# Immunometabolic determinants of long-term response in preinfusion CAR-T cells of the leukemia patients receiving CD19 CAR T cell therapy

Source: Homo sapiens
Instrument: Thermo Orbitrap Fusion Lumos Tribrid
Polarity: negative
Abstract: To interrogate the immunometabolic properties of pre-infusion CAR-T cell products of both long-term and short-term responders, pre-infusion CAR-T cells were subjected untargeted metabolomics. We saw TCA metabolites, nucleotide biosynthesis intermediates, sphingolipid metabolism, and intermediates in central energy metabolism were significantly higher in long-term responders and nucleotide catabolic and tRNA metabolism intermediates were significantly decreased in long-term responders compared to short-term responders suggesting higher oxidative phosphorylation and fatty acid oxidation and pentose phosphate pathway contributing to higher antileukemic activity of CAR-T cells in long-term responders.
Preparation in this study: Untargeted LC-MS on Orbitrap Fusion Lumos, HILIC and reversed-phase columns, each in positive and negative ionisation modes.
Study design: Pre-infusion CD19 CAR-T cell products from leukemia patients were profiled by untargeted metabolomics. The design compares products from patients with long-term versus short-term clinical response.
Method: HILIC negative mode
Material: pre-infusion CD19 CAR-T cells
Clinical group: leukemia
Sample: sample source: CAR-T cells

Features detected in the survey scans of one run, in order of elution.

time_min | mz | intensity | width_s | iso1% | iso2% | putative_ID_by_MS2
6.83 | 172.958 | 1.7e6 | 16 | - | - |
6.83 | 117.019 | 1.6e6 | 5 | 4 | 36 |
6.83 | 75.009 | 1.4e6 | 9 | - | - |
6.83 | 206.125 | 9.6e5 | 6 | 8 | - |
6.83 | 154.947 | 4.1e5 | 16 | - | - |
6.83 | 171.066 | 3.8e5 | 4 | 7 | - |
6.84 | 124.122 | 1.2e7 | 5 | 6 | 1 |
6.84 | 181.072 | 5.6e6 | 8 | 7 | 1 | C6H13O6-
6.84 | 112.986 | 1.6e6 | 19 | - | - |
6.84 | 88.004 | 5.5e5 | 22 | - | - |
6.85 | 131.035 | 1.6e6 | 3 | 5 | - | C5H7O4-
6.85 | 89.024 | 1.2e6 | 10 | - | - | C3H5O3-
6.85 | 244.067 | 7.6e5 | 7 | - | - |
6.85 | 217.048 | 2.1e6 | 7 | 7 | 33 |
6.85 | 155.002 | 4.7e5 | 18 | - | - |
6.86 | 186.077 | 1.7e6 | 17 | 8 | - | C8H12NO4-
6.86 | 103.004 | 6.7e5 | 3 | - | - |
6.88 | 232.925 | 6.1e5 | 16 | - | - |
6.88 | 128.035 | 5.3e5 | 23 | - | - | C5H6NO3-
6.89 | 124.007 | 6.8e6 | 3 | 2 | 5 | C2H7NO3S [M-H]-
6.89 | 119.035 | 6.4e5 | 40 | - | - |
6.89 | 79.957 | 4.5e5 | 3 | - | - |
6.91 | 119.017 | 9.3e5 | 5 | - | - |
6.91 | 221.031 | 9.1e5 | 3 | - | - |
6.93 | 116.972 | 1.5e6 | 2 | - | - |
6.95 | 201.687 | 4.5e5 | 2 | - | - |
6.96 | 202.089 | 4.3e6 | 5 | - | - |
6.96 | 127.001 | 3.8e6 | 5 | - | - |
6.96 | 118.970 | 7.4e5 | 7 | - | - |
6.96 | 89.813 | 3.5e5 | 3 | - | - |
6.97 | 362.982 | 9.8e5 | 7 | - | - |
6.98 | 202.093 | 4.4e6 | 7 | - | - |
6.98 | 116.973 | 2.1e6 | 5 | - | - |
6.98 | 178.291 | 1.1e6 | 3 | - | - |
6.98 | 280.979 | 1.0e6 | 5 | - | - |
6.98 | 455.014 | 9.8e5 | 7 | 19 | - |
6.98 | 201.352 | 9.7e5 | 4 | - | - |
6.98 | 202.809 | 9.4e5 | 5 | - | - |
6.98 | 206.010 | 7.1e5 | 4 | - | - |
6.98 | 209.004 | 6.9e5 | 7 | - | - |
6.98 | 127.997 | 6.3e5 | 9 | - | - |
6.98 | 526.988 | 5.4e5 | 5 | - | - |
6.98 | 364.979 | 3.6e5 | 5 | - | - |
6.99 | 141.017 | 3.7e8 | 8 | 0 | 1 |
6.99 | 305.023 | 1.2e8 | 7 | 9 | 2 |
6.99 | 387.026 | 1.1e8 | 6 | 11 | 2 |
6.99 | 469.029 | 6.4e7 | 6 | 12 | 3 |
6.99 | 223.020 | 6.2e7 | 7 | 7 | 1 |
6.99 | 551.033 | 4.3e7 | 6 | 15 | 4 |
6.99 | 633.036 | 2.6e7 | 5 | 18 | 4 |
6.99 | 715.040 | 1.6e7 | 5 | 18 | 6 |
6.99 | 142.020 | 1.6e7 | 9 | 1 | 2 |
6.99 | 202.064 | 7.1e6 | 4 | - | - |
6.99 | 797.043 | 4.4e6 | 5 | 20 | 5 |
6.99 | 202.061 | 3.9e6 | 7 | - | - |
6.99 | 202.058 | 3.4e6 | 6 | - | - |
6.99 | 202.096 | 2.6e6 | 5 | - | - |
6.99 | 201.684 | 2.0e6 | 4 | - | - |
6.99 | 291.008 | 1.9e6 | 7 | 16 | - |
6.99 | 373.011 | 1.6e6 | 7 | 12 | - |
6.99 | 202.103 | 1.1e6 | 6 | - | - |
6.99 | 202.105 | 9.7e5 | 6 | - | - |
6.99 | 537.017 | 7.8e5 | 7 | - | - |
6.99 | 444.985 | 6.3e5 | 7 | - | - |
6.99 | 619.021 | 5.4e5 | 6 | - | - |
6.99 | 140.786 | 5.1e5 | 6 | - | - |
6.99 | 370.016 | 3.7e5 | 3 | - | - |
6.99 | 756.043 | 3.4e5 | 4 | - | - |
6.99 | 701.024 | 3.4e5 | 5 | - | - |
7.00 | 202.099 | 2.7e6 | 5 | - | - |
7.00 | 202.055 | 2.2e6 | 4 | - | - |
7.00 | 201.999 | 1.8e6 | 6 | - | - |
7.00 | 202.042 | 9.2e5 | 8 | - | - |
7.00 | 201.071 | 6.7e5 | 7 | - | - |
7.02 | 202.473 | 1.4e6 | 7 | - | - |
7.02 | 469.013 | 6.4e5 | 3 | - | - |
7.02 | 141.247 | 4.5e5 | 7 | - | - |
7.03 | 127.001 | 3.4e6 | 4 | - | - |
7.03 | 141.010 | 1.9e6 | 8 | - | - |
7.03 | 202.112 | 6.1e5 | 3 | - | - |
7.05 | 178.294 | 4.3e5 | 3 | - | - |
7.06 | 232.925 | 3.6e5 | 2 | - | - |
7.13 | 85.004 | 5.9e5 | 6 | - | - |
7.14 | 221.031 | 1.0e6 | 8 | - | - |
7.15 | 121.044 | 7.5e5 | 4 | - | - |
7.15 | 117.019 | 5.8e5 | 6 | - | - |
7.15 | 221.004 | 3.8e5 | 6 | - | - |
7.16 | 143.991 | 4.3e5 | 11 | - | - |
7.18 | 119.017 | 1.2e6 | 12 | - | - |
7.18 | 134.047 | 9.6e5 | 15 | - | - | Adenine, C5H5N5 [M-H]-
7.18 | 179.038 | 5.2e5 | 14 | 7 | - |
7.19 | 319.094 | 5.0e6 | 17 | - | - |
7.19 | 119.035 | 5.4e5 | 15 | - | - |
7.19 | 565.104 | 3.8e5 | 17 | 18 | 5 |
7.22 | 151.071 | 9.9e5 | 4 | - | - |
7.22 | 483.101 | 5.6e5 | 16 | 18 | - |
7.22 | 320.098 | 4.9e5 | 17 | - | - |
7.23 | 124.122 | 5.9e5 | 4 | - | - |
7.23 | 117.019 | 3.3e5 | 4 | - | - |
7.28 | 124.122 | 5.2e5 | 3 | - | - |
7.29 | 75.009 | 6.0e5 | 15 | - | - |
7.31 | 119.017 | 7.1e5 | 9 | - | - |
7.32 | 112.986 | 1.6e6 | 96 | 3 | - |
7.32 | 202.061 | 3.6e5 | 12 | - | - |
7.34 | 117.019 | 8.3e5 | 2 | - | - |
7.34 | 124.122 | 4.8e5 | 9 | - | - |
7.35 | 401.097 | 8.0e5 | 16 | - | - |
7.35 | 295.050 | 4.1e5 | 7 | 8 | 30 |
7.36 | 237.091 | 6.2e7 | 5 | 9 | 5 |
7.36 | 497.172 | 1.8e6 | 4 | 19 | 9 |
7.36 | 322.069 | 1.3e6 | 14 | 9 | 4 |
7.37 | 202.090 | 6.2e5 | 9 | - | - |
7.37 | 411.057 | 4.3e5 | 5 | 14 | 14 |
7.40 | 119.017 | 5.2e5 | 4 | - | - |
7.44 | 117.019 | 7.9e5 | 7 | - | - |
7.48 | 146.966 | 7.6e5 | 21 | - | - |
7.48 | 202.090 | 4.5e5 | 3 | - | - |
7.51 | 124.122 | 4.2e5 | 15 | - | - |
7.56 | 202.090 | 4.8e5 | 2 | - | - |
7.61 | 85.004 | 6.5e5 | 21 | - | - |
7.64 | 119.017 | 5.3e5 | 7 | - | - |
7.66 | 202.090 | 4.3e5 | 8 | - | - |
7.77 | 119.017 | 5.7e5 | 9 | - | - |
7.79 | 193.065 | 5.9e5 | 4 | 6 | 4 |
7.79 | 124.122 | 3.5e5 | 5 | - | - |
7.81 | 118.051 | 4.1e5 | 3 | - | - |
7.86 | 85.004 | 6.6e5 | 12 | - | - |
7.89 | 75.009 | 7.2e5 | 32 | - | - |
7.89 | 118.051 | 6.4e5 | 8 | 7 | - | C4H8NO3-
7.91 | 245.043 | 9.6e5 | 12 | 7 | - | C6H14O8P-
7.91 | 460.167 | 5.2e5 | 7 | 19 | 5 | C16H30NO14-
7.93 | 341.109 | 1.8e7 | 8 | - | - |
7.93 | 423.112 | 1.1e6 | 9 | 19 | - |
7.93 | 683.226 | 6.6e5 | 7 | 26 | 11 |
7.93 | 202.090 | 6.5e5 | 14 | - | - |
7.93 | 119.017 | 6.2e5 | 5 | - | - |
7.93 | 202.058 | 5.3e5 | 3 | - | - |
7.93 | 202.093 | 4.0e5 | 9 | - | - |
7.96 | 75.009 | 7.3e5 | 2 | - | - |
7.97 | 401.130 | 3.3e6 | 8 | 15 | 4 |
7.97 | 342.112 | 2.3e6 | 8 | 20 | 2 |
7.97 | 483.133 | 7.1e5 | 8 | 15 | 5 |
7.97 | 202.061 | 4.5e5 | 10 | - | - |
7.98 | 377.085 | 4.5e6 | 8 | 13 | 30 |
7.98 | 404.104 | 3.2e6 | 8 | 13 | - |
7.98 | 202.064 | 8.5e5 | 11 | - | - |
7.98 | 287.994 | 8.3e5 | 65 | - | - |
7.98 | 119.035 | 6.1e5 | 71 | - | - |
7.99 | 119.017 | 6.0e5 | 3 | - | - |
8.00 | 117.019 | 2.5e6 | 8 | - | - | C4H5O4-
8.01 | 172.036 | 3.4e5 | 4 | 14 | - |
8.02 | 85.004 | 6.4e5 | 9 | - | - |
8.06 | 347.075 | 9.4e5 | 21 | 12 | 29 |
8.07 | 85.004 | 5.5e5 | 5 | - | - |
8.08 | 314.928 | 4.7e5 | 31 | - | - |
8.09 | 256.961 | 1.0e6 | 33 | - | - |
8.09 | 202.090 | 4.8e5 | 8 | - | - |
8.13 | 371.119 | 3.8e5 | 28 | - | - | C13H23O12-
8.14 | 196.995 | 7.2e5 | 66 | - | - |
8.14 | 233.924 | 4.9e5 | 54 | - | - |
8.17 | 292.891 | 1.3e6 | 32 | - | - |
8.17 | 242.080 | 7.3e5 | 8 | 8 | - | C7H17NO6P-
8.17 | 174.041 | 3.6e5 | 5 | 6 | - |
8.18 | 85.004 | 5.8e5 | 5 | 3 | - |
8.19 | 89.024 | 6.7e5 | 44 | - | - | C3H5O3-
8.21 | 316.117 | 5.5e5 | 8 | 12 | - |
8.22 | 145.062 | 3.3e6 | 7 | 6 | 1 |
8.22 | 119.017 | 6.1e5 | 7 | - | - |
8.23 | 227.065 | 3.8e5 | 7 | 8 | - |
8.26 | 75.009 | 8.5e5 | 26 | - | - |
8.27 | 286.912 | 4.5e5 | 20 | - | - |
8.27 | 370.869 | 3.6e5 | 31 | - | - |
8.28 | 174.041 | 3.6e5 | 4 | 6 | - |
8.30 | 104.035 | 8.7e5 | 7 | 3 | - | C3H6NO3-
8.31 | 141.017 | 3.4e6 | 6 | - | - |
8.32 | 85.004 | 6.3e5 | 22 | - | - |
8.33 | 119.017 | 5.5e5 | 6 | - | - |
8.35 | 87.009 | 3.9e5 | 3 | - | - |
8.36 | 141.017 | 3.2e6 | 25 | - | - |
8.37 | 179.056 | 1.1e7 | 6 | 6 | 1 |
8.37 | 239.077 | 7.0e6 | 6 | 9 | 2 | C8H15O8-
8.37 | 215.032 | 2.4e6 | 6 | 6 | 31 |
8.37 | 131.046 | 1.2e6 | 5 | 4 | - |
8.37 | 161.046 | 6.1e5 | 6 | 7 | - |
8.38 | 254.961 | 3.9e5 | 30 | - | - |
8.39 | 75.009 | 6.5e5 | 4 | - | - |
8.39 | 119.017 | 5.8e5 | 2 | - | - |
8.42 | 214.048 | 4.0e6 | 7 | 5 | 1 | C5H13NO6P-
8.43 | 154.947 | 8.4e5 | 60 | - | - |
8.43 | 173.957 | 3.5e5 | 36 | 16 | - |
8.45 | 172.958 | 3.6e6 | 59 | - | - |
8.45 | 232.925 | 3.4e6 | 54 | - | - |
8.45 | 310.902 | 7.6e5 | 32 | - | - |
8.45 | 292.946 | 3.4e5 | 36 | - | - |
8.45 | 234.921 | 3.4e5 | 53 | - | - |
8.46 | 117.019 | 1.5e6 | 2 | - | - | C4H5O4-
8.47 | 208.934 | 1.0e6 | 31 | - | - |
8.47 | 119.017 | 5.6e5 | 9 | - | - |
8.48 | 96.970 | 6.5e5 | 8 | - | - |
8.48 | 210.931 | 4.0e5 | 31 | - | - |
8.50 | 78.959 | 6.2e5 | 6 | - | - |
8.50 | 115.004 | 3.9e5 | 7 | 6 | - |
8.50 | 94.981 | 3.4e5 | 21 | - | - |
8.52 | 133.014 | 1.5e6 | 24 | 5 | - | C4H5O5-
8.52 | 195.051 | 8.9e5 | 15 | 7 | - | C6H11O7-
8.53 | 202.093 | 4.4e5 | 6 | - | - |
8.54 | 693.120 | 4.6e5 | 3 | 29 | 6 | C20H27N10O14P2-
8.55 | 346.056 | 3.4e7 | 6 | 11 | 2 | C10H13N5O7P-
8.55 | 117.019 | 2.0e6 | 4 | - | - |
8.55 | 428.059 | 1.4e6 | 7 | 13 | - |
8.55 | 155.002 | 1.1e6 | 82 | - | - |
8.55 | 424.033 | 1.0e6 | 5 | 12 | - |
8.55 | 75.009 | 7.8e5 | 14 | - | - |
8.57 | 78.959 | 1.1e6 | 8 | - | - |
8.57 | 134.047 | 1.1e6 | 86 | - | - | Adenine, C5H5N5 [M-H]-
8.58 | 119.035 | 5.5e5 | 16 | - | - |
8.59 | 101.024 | 7.9e5 | 7 | 4 | - | C4H5O3-
8.64 | 323.028 | 1.3e7 | 5 | 10 | 2 |
8.64 | 119.017 | 5.3e5 | 8 | - | - |
8.64 | 85.004 | 4.1e5 | 4 | - | - |
8.64 | 401.006 | 4.0e5 | 5 | 13 | - |
8.66 | 78.959 | 9.0e5 | 3 | - | - |
8.66 | 345.010 | 6.6e5 | 5 | - | - |
8.66 | 85.004 | 4.1e5 | 3 | - | - |
8.70 | 208.934 | 8.4e5 | 5 | - | - |
8.72 | 78.959 | 9.5e5 | 4 | - | - |
8.72 | 85.004 | 4.6e5 | 19 | - | - |
8.73 | 146.046 | 1.2e7 | 3 | 6 | 1 |
8.73 | 128.035 | 1.3e6 | 4 | 6 | - |
8.73 | 168.028 | 4.6e5 | 3 | - | - | C5H7NNaO4-
8.74 | 347.040 | 1.6e6 | 3 | 11 | 2 |
8.74 | 102.056 | 9.8e5 | 3 | 5 | - | C4H8NO2-
8.74 | 266.005 | 4.3e5 | 2 | - | - |
8.74 | 174.947 | 1.9e6 | 4 | - | - |
8.74 | 111.009 | 6.1e5 | 3 | - | - |
8.74 | 244.023 | 6.0e5 | 3 | - | - |
8.74 | 336.887 | 5.2e5 | 3 | - | - |
8.74 | 234.914 | 4.0e5 | 3 | - | - |
8.75 | 254.913 | 2.7e6 | 18 | - | - |
8.75 | 314.880 | 4.7e5 | 3 | - | - |
8.76 | 236.903 | 1.2e6 | 17 | - | - |
8.76 | 202.064 | 1.1e6 | 3 | - | - |
8.76 | 202.090 | 1.1e6 | 7 | - | - |
8.76 | 202.093 | 7.2e5 | 9 | - | - |
8.76 | 202.061 | 6.9e5 | 2 | - | - |
8.76 | 112.986 | 6.6e5 | 7 | - | - |
8.77 | 138.971 | 4.9e5 | 4 | - | - |
8.78 | 194.947 | 2.9e7 | 10 | 0 | 2 |
8.78 | 176.936 | 1.7e7 | 10 | - | - |
8.78 | 292.923 | 6.2e6 | 9 | - | - |
8.78 | 306.077 | 2.5e6 | 6 | 10 | 3 |
8.78 | 512.823 | 1.3e6 | 9 | 6 | 4 |
8.78 | 278.950 | 7.9e5 | 10 | - | - |
8.78 | 158.925 | 7.0e5 | 10 | - | - |
8.78 | 390.901 | 5.3e5 | 8 | - | - |
8.78 | 316.869 | 3.5e5 | 8 | - | - |
8.79 | 78.959 | 2.2e7 | 2 | - | - |
8.79 | 414.846 | 3.1e6 | 9 | 5 | 3 |
8.79 | 229.012 | 5.1e5 | 9 | 5 | - |
8.79 | 98.974 | 3.5e5 | 4 | - | - |
8.81 | 96.970 | 3.9e7 | 10 | - | - |
8.81 | 78.959 | 2.3e7 | 7 | 0 | - |
8.82 | 201.998 | 4.0e5 | 15 | - | - |
8.83 | 119.035 | 4.9e5 | 4 | - | - |
8.85 | 412.883 | 9.2e5 | 13 | - | - |
8.86 | 78.959 | 1.7e7 | 5 | - | - |
8.86 | 334.880 | 2.3e6 | 14 | - | - |
8.86 | 216.928 | 2.0e6 | 18 | - | - |
8.86 | 314.905 | 1.8e6 | 16 | - | - |
8.86 | 198.918 | 8.7e5 | 18 | - | - |
8.86 | 75.009 | 6.4e5 | 10 | - | - |
8.91 | 133.014 | 5.2e5 | 9 | - | - | C4H5O5-
8.92 | 202.090 | 6.5e5 | 9 | - | - |
8.94 | 78.959 | 1.1e7 | 4 | - | - |
8.94 | 132.030 | 1.7e6 | 7 | 5 | - | C4H7NO4 [M-H]-
8.94 | 112.986 | 6.2e5 | 4 | - | - |
8.95 | 322.045 | 2.3e6 | 5 | 10 | 2 |
8.95 | 420.022 | 5.3e5 | 5 | 11 | - | C9H16N3O12P2-
8.95 | 336.887 | 4.5e5 | 12 | - | - |
8.97 | 202.090 | 5.4e5 | 5 | - | - |
8.98 | 89.024 | 5.8e5 | 12 | - | - |
8.98 | 234.914 | 3.6e5 | 9 | - | - |
8.99 | 96.970 | 1.3e7 | 6 | - | - |
8.99 | 178.973 | 3.9e5 | 14 | - | - |
9.00 | 362.051 | 4.2e6 | 5 | 9 | 2 |
9.02 | 259.022 | 8.8e5 | 9 | 7 | - |
9.02 | 85.004 | 3.6e5 | 4 | - | - |
9.03 | 75.009 | 7.7e5 | 9 | - | - |
9.03 | 133.014 | 5.5e5 | 4 | - | - | C4H5O5-
9.04 | 117.019 | 1.6e6 | 3 | 4 | - |
9.04 | 119.035 | 5.4e5 | 11 | - | - |
9.04 | 479.027 | 4.4e5 | 7 | 18 | - |
9.05 | 114.028 | 3.8e5 | 3 | - | - |
9.06 | 202.093 | 6.3e5 | 9 | - | - |
9.07 | 202.064 | 1.6e6 | 8 | - | - |
9.07 | 194.039 | 3.8e5 | 48 | - | - |
9.08 | 357.104 | 7.9e7 | 6 | 14 | 3 |
9.08 | 195.045 | 1.3e7 | 50 | 7 | - |
9.08 | 191.020 | 1.0e7 | 49 | 7 | - | Citric acid, C6H8O7 [M-H]-
9.08 | 455.081 | 5.2e6 | 7 | 13 | 4 |
9.08 | 715.217 | 2.4e6 | 4 | 28 | 9 | C24H43O24-
9.08 | 202.090 | 1.0e6 | 2 | - | - |
9.08 | 111.009 | 8.3e5 | 54 | - | - | C5H3O3-
9.08 | 202.096 | 4.7e5 | 5 | - | - |
9.08 | 737.199 | 4.2e5 | 4 | 33 | 11 |
9.09 | 202.061 | 6.3e5 | 7 | - | - |
9.10 | 477.063 | 1.2e6 | 8 | - | - |
9.10 | 513.087 | 1.1e6 | 4 | 19 | - |
9.10 | 558.065 | 8.4e5 | 4 | 19 | - | C15H22N5O14P2-
9.10 | 379.086 | 3.6e5 | 7 | 15 | - |
9.11 | 117.019 | 1.3e6 | 2 | - | - |
9.11 | 154.975 | 1.3e6 | 5 | 2 | - |
9.11 | 113.021 | 3.5e5 | 28 | - | - |
9.12 | 173.104 | 3.9e5 | 6 | 10 | - |
9.13 | 96.960 | 5.2e5 | 3 | - | - |
9.14 | 89.024 | 6.6e5 | 97 | - | - | C3H5O3-
9.15 | 140.012 | 1.1e6 | 17 | - | - |
9.15 | 75.009 | 6.4e5 | 5 | - | - |
9.15 | 237.989 | 3.4e5 | 12 | - | - |
9.16 | 333.059 | 1.4e6 | 4 | 10 | 2 | C9H18O11P-
9.16 | 85.004 | 3.4e5 | 7 | - | - |
9.17 | 606.075 | 4.3e6 | 4 | 18 | 5 |
9.18 | 202.090 | 4.8e5 | 8 | - | - |
9.20 | 445.053 | 2.1e6 | 4 | 12 | 3 | Cdp-ethanolamine, C11H20N4O11P2 [M-H]-
9.20 | 117.019 | 1.4e6 | 5 | - | - |
9.20 | 176.936 | 1.3e6 | 12 | - | - |
9.20 | 254.913 | 5.0e5 | 11 | - | - |
9.21 | 78.959 | 5.0e6 | 12 | - | - |
9.21 | 194.947 | 1.9e6 | 12 | - | - |
9.21 | 216.928 | 7.7e5 | 34 | - | - |
9.21 | 114.028 | 3.5e5 | 9 | - | - |
9.24 | 174.947 | 1.2e6 | 33 | - | - |
9.24 | 320.062 | 5.6e5 | 4 | 12 | - |
9.24 | 302.052 | 4.5e5 | 4 | 13 | - | C11H12NO9-
9.24 | 198.918 | 3.7e5 | 33 | - | - |
9.24 | 426.022 | 3.5e5 | 13 | 14 | - |
9.29 | 96.970 | 5.4e6 | 2 | - | - | H2O4P-
9.31 | 96.960 | 6.2e6 | 2 | - | - |
9.31 | 565.048 | 1.7e6 | 4 | 17 | 4 | Uridine diphosphate glucose, C15H24N2O17P2 [M-H]-
9.33 | 96.960 | 9.3e6 | 3 | - | - |
9.33 | 194.928 | 4.9e5 | 3 | - | - |
9.33 | 98.956 | 4.3e5 | 5 | - | - |
9.33 | 194.937 | 4.0e5 | 5 | - | - |
9.36 | 96.960 | 7.3e6 | 3 | - | - |
9.38 | 96.969 | 5.0e6 | 7 | - | - |
9.49 | 96.970 | 4.6e6 | 8 | - | - |
9.49 | 78.959 | 3.1e6 | 6 | - | - |
9.49 | 155.002 | 4.8e5 | 7 | 4 | - |
9.53 | 117.019 | 1.3e6 | 4 | 5 | - |
9.61 | 78.959 | 2.2e6 | 4 | - | - |
9.62 | 178.973 | 4.3e5 | 35 | - | - |
9.66 | 155.002 | 4.6e5 | 6 | - | - |
9.71 | 78.959 | 1.7e6 | 47 | - | - |
9.77 | 202.028 | 5.3e5 | 19 | - | - |
9.80 | 201.026 | 4.1e6 | 18 | - | - |
9.80 | 172.958 | 4.6e5 | 66 | - | - |
9.80 | 238.981 | 3.5e5 | 19 | 14 | - |
9.81 | 203.022 | 5.1e5 | 19 | - | - |
9.85 | 96.970 | 2.1e6 | 11 | - | - |
9.85 | 202.090 | 4.3e5 | 5 | - | - |
9.92 | 96.970 | 1.8e6 | 4 | - | - |
10.04 | 96.970 | 2.0e6 | 18 | - | - |
10.43 | 111.020 | 3.4e5 | 38 | - | - |
10.77 | 268.942 | 3.6e5 | 82 | 6 | - |
10.83 | 210.910 | 3.6e5 | 80 | - | - |
10.84 | 232.975 | 1.7e6 | 112 | - | - |
10.84 | 111.020 | 3.4e5 | 6 | - | - |
11.15 | 111.020 | 4.0e5 | 21 | - | - |
11.23 | 75.009 | 8.1e5 | 164 | 2 | - |
11.45 | 112.999 | 3.5e5 | 5 | - | - |
11.46 | 111.020 | 4.0e5 | 18 | 6 | - |
11.47 | 217.003 | 1.4e6 | 44 | - | - |
11.54 | 111.020 | 4.0e5 | 9 | - | - |
11.55 | 89.024 | 9.5e5 | 101 | - | - | C3H5O3-
11.56 | 134.047 | 1.8e6 | 204 | 6 | - | Adenine, C5H5N5 [M-H]-
11.67 | 111.020 | 3.9e5 | 2 | - | - |
11.89 | 195.045 | 1.2e6 | 75 | - | - |
11.90 | 191.020 | 1.1e6 | 162 | - | - | Citric acid, C6H8O7 [M-H]-
12.11 | 85.004 | 3.7e5 | 11 | - | - |
12.15 | 155.002 | 6.1e5 | 30 | - | - |
12.21 | 119.017 | 3.3e5 | 3 | - | - |
12.31 | 119.017 | 3.6e5 | 4 | - | - |
12.34 | 155.002 | 6.9e5 | 9 | - | - |
12.37 | 119.017 | 3.8e5 | 3 | - | - |
12.63 | 255.233 | 4.9e5 | 222 | - | - |
12.63 | 283.264 | 3.9e5 | 209 | - | - |
12.72 | 119.017 | 4.8e5 | 22 | - | - |
12.92 | 146.966 | 4.4e5 | 168 | - | - |
13.31 | 75.009 | 3.4e5 | 30 | - | - |
13.51 | 194.906 | 4.2e5 | 127 | - | - |
13.93 | 121.030 | 3.3e5 | 185 | - | - |
14.08 | 121.030 | 3.4e5 | 9 | - | - |
14.09 | 182.989 | 4.9e5 | 133 | - | - | C3HF6O2-
14.18 | 121.029 | 3.4e5 | 6 | - | - |
14.49 | 112.986 | 5.7e6 | 112 | - | - |
14.49 | 94.981 | 4.1e5 | 122 | - | - |
14.52 | 202.090 | 3.6e5 | 7 | - | - |
14.54 | 155.002 | 1.9e6 | 120 | - | - |
14.58 | 202.064 | 4.5e5 | 6 | - | - |
14.63 | 232.925 | 2.4e6 | 116 | - | - |
